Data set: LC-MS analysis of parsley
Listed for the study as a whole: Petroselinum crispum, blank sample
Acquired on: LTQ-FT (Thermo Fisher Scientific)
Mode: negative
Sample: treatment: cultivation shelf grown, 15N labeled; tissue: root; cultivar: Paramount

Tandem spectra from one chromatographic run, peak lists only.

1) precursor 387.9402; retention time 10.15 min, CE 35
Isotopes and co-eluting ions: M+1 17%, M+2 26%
- 273.0119 : 100
- 273.9834 : 60

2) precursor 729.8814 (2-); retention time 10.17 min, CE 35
- 272.8920 : 9
- 386.9267 : 10
- 387.9734 : 4
- 500.9472 : 62
- 501.9478 : 40
- 614.8217 : 75
- 615.9205 : 100
- 627.9728 : 3
- 656.1768 : 4
- 656.9886 : 4
- 673.9475 : 3
- 698.4441 : 3

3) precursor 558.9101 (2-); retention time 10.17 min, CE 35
- 174.9263 : 100
- 445.0449 : 6
- 469.0162 : 18
- 497.8471 : 13
- 502.7465 : 6
- 512.8603 : 6
- 515.1411 : 12
- 522.9947 : 9
- 550.2444 : 28

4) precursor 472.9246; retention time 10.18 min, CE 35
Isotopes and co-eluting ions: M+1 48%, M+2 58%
- 427.9884 : 40
- 428.9601 : 100

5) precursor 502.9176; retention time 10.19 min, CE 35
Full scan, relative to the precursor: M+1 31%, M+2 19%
- 272.9667 : 55
- 274.0513 : 35
- 275.0128 : 33
- 386.9760 : 59
- 388.0001 : 95
- 389.0220 : 100

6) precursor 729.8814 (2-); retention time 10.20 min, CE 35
- 386.9516 : 17
- 388.1226 : 9
- 500.9933 : 62
- 501.9523 : 41
- 613.3557 : 5
- 614.8763 : 100
- 615.9536 : 65
- 617.3378 : 6
- 655.6361 : 8
- 674.1844 : 9
- 682.8812 : 7

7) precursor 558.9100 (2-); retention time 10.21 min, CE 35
- 173.0498 : 55
- 174.9031 : 100
- 175.9925 : 33
- 443.2314 : 16
- 484.9343 : 30
- 486.2673 : 31
- 488.2401 : 10
- 497.7832 : 16
- 503.9467 : 58
- 513.0587 : 51
- 529.0801 : 19
- 531.0278 : 31
- 532.2318 : 40
- 532.9836 : 34

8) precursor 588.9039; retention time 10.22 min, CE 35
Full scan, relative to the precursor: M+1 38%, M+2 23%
- 515.1777 : 6
- 542.4227 : 19
- 543.0312 : 100
- 544.9348 : 6
- 547.7497 : 6
- 557.1718 : 3

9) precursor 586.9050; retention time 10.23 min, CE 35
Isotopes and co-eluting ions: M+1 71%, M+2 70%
- 429.2604 : 5
- 471.1714 : 4
- 473.0201 : 19
- 540.8688 : 100
- 557.0439 : 6

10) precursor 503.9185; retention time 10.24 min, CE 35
- 273.0113 : 27
- 274.0003 : 15
- 275.0202 : 33
- 276.0840 : 4
- 386.9737 : 25
- 387.9900 : 24
- 388.9595 : 100
- 389.9958 : 27

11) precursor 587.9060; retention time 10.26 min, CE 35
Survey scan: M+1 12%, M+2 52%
- 427.1523 : 11
- 456.0129 : 6
- 473.9028 : 12
- 477.1127 : 9
- 490.1797 : 4
- 541.3489 : 25
- 542.0167 : 100
- 561.1237 : 21
- 578.1910 : 8

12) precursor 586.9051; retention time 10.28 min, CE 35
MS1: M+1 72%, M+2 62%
- 427.0510 : 5
- 473.0122 : 3
- 540.7922 : 100
- 541.4138 : 3

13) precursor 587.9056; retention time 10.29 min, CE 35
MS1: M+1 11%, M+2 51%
- 428.1161 : 3
- 515.0425 : 3
- 541.2314 : 13
- 541.9715 : 100

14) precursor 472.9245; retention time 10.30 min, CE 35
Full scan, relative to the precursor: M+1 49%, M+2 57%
- 426.9940 : 100

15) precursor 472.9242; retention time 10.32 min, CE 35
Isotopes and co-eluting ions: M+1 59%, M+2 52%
- 427.0247 : 100

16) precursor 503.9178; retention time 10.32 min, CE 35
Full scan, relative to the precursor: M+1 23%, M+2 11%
- 158.9654 : 3
- 272.9995 : 29
- 274.0389 : 19
- 275.0446 : 32
- 276.0519 : 6
- 386.9930 : 29
- 388.0675 : 32
- 388.9820 : 100
- 389.9589 : 47
- 457.8775 : 4
- 458.9392 : 7

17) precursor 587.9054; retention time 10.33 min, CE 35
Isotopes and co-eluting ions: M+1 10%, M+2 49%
- 428.0825 : 3
- 473.8591 : 11
- 541.0451 : 28
- 541.9636 : 100

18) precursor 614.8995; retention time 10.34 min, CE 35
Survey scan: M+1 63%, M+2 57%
- 272.9558 : 5
- 387.0005 : 16
- 500.8922 : 100

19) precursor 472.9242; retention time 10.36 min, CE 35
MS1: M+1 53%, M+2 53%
- 427.0057 : 100

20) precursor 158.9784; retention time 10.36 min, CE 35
- 114.9129 : 100
- 130.9969 : 6

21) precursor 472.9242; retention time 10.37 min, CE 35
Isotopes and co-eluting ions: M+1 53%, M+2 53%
- 361.0738 : 5
- 428.0809 : 29
- 428.9957 : 100

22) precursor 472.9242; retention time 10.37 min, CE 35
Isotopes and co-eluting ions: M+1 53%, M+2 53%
- 427.0079 : 33
- 428.0040 : 100

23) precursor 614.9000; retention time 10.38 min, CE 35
- 273.0632 : 8
- 274.9209 : 4
- 386.9886 : 18
- 387.9976 : 13
- 389.0838 : 10
- 401.0294 : 4
- 500.8745 : 43
- 502.0027 : 90
- 502.9337 : 100
- 542.9070 : 4
- 572.9899 : 4

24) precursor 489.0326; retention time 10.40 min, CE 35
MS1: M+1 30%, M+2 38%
- 158.9137 : 7
- 272.9436 : 100
- 375.1742 : 3
- 443.0955 : 5

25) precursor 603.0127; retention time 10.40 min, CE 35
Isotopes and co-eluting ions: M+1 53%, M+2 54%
- 273.0185 : 100
- 386.9933 : 78
- 488.9337 : 16
- 556.9788 : 13

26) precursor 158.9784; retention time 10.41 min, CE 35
- 114.8912 : 100
- 130.9604 : 6

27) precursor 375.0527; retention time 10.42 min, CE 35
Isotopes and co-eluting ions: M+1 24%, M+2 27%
- 114.9835 : 11
- 158.8621 : 100
- 261.0891 : 40
- 329.0965 : 12

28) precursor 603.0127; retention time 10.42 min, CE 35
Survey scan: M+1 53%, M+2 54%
- 271.9559 : 13
- 272.9490 : 100
- 274.0623 : 50
- 275.0704 : 6
- 276.1341 : 5
- 348.2513 : 5
- 375.2307 : 13
- 385.3353 : 4
- 386.9469 : 43
- 388.0050 : 85
- 407.1374 : 5
- 409.0126 : 7
- 427.1718 : 8
- 437.0976 : 5
- 455.9540 : 4
- 473.3653 : 6
- 489.5082 : 16
- 490.3737 : 27
- 521.0651 : 10
- 522.1536 : 12
- 539.2371 : 11
- 540.0560 : 4
- 540.8351 : 13
- 558.0013 : 30
- 559.6624 : 6
- 561.4299 : 7
- 576.8114 : 4
- 586.0036 : 9

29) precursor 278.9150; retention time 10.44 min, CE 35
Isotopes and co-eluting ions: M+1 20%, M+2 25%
- 232.9648 : 4
- 234.8953 : 100
- 250.9799 : 7

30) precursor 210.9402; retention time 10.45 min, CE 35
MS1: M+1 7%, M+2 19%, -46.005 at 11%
- 164.8710 : 100

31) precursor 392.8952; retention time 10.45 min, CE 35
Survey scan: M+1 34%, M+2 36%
- 279.0144 : 100

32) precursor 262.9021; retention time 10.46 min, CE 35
- 216.8710 : 100

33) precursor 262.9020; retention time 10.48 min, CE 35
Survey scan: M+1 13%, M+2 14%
- 216.8772 : 100

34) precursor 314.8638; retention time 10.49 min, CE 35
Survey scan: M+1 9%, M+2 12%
- 216.9104 : 100
- 296.9370 : 63

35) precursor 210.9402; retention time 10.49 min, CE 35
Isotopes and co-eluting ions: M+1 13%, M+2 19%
- 164.8695 : 100

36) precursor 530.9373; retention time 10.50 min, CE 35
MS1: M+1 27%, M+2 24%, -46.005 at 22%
- 216.8558 : 49
- 221.1674 : 11
- 328.2175 : 27
- 361.1016 : 21
- 383.9144 : 32
- 400.9818 : 18
- 411.0682 : 18
- 414.7717 : 58
- 416.8212 : 10
- 433.9120 : 64
- 451.0692 : 18
- 467.2281 : 100
- 481.3489 : 79
- 484.8242 : 88
- 486.9660 : 13

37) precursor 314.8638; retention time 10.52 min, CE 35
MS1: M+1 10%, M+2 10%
- 216.8985 : 100
- 296.8849 : 54

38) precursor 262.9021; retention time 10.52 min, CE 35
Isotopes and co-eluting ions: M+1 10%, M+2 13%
- 216.8809 : 100

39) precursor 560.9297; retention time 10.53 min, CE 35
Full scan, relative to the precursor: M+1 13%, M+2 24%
- 315.0002 : 100
- 374.8714 : 5
- 412.1443 : 10
- 412.7582 : 97
- 462.8619 : 16
- 482.1282 : 8
- 552.4627 : 5

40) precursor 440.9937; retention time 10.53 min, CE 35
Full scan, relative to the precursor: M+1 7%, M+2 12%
- 195.0144 : 44
- 254.9388 : 16
- 294.9090 : 3
- 325.0143 : 8
- 334.7800 : 3
- 341.0929 : 33
- 343.0172 : 100
- 343.9016 : 15
- 356.8613 : 9
- 360.6842 : 21
- 376.7292 : 5
- 394.9325 : 10
- 395.8938 : 30
- 397.1248 : 30
- 397.9636 : 15
- 412.7259 : 3
- 423.1336 : 32

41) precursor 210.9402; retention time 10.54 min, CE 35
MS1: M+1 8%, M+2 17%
- 164.8668 : 100

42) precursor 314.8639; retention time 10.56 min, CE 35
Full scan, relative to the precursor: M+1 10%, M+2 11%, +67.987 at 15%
- 216.8646 : 100
- 296.8848 : 46

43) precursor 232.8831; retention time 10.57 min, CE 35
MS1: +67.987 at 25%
- 96.8838 : 100

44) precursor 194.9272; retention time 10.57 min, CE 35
- 96.9114 : 100

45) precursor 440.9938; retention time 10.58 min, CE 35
- 194.9479 : 11
- 201.0543 : 6
- 216.8245 : 8
- 255.0321 : 10
- 292.7689 : 7
- 304.9627 : 10
- 319.1226 : 4
- 321.0831 : 4
- 335.1240 : 8
- 340.9872 : 10
- 342.9969 : 100
- 354.8952 : 9
- 356.8153 : 13
- 395.0391 : 24
- 396.8645 : 14
- 422.9070 : 7

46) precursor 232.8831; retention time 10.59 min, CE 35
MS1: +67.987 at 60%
- 96.9017 : 100

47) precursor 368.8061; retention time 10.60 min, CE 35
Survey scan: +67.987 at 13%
- 232.8460 : 100
- 270.9119 : 4

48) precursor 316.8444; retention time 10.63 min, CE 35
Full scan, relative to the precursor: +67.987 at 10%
- 218.9968 : 6
- 232.9551 : 14
- 270.8315 : 100

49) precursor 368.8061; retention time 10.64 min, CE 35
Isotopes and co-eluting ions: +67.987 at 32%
- 232.9593 : 100
- 270.8660 : 6

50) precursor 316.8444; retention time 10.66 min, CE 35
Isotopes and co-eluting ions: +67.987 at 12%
- 232.9837 : 16
- 270.8078 : 100

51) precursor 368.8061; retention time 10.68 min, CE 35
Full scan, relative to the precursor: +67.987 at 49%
- 232.8609 : 100
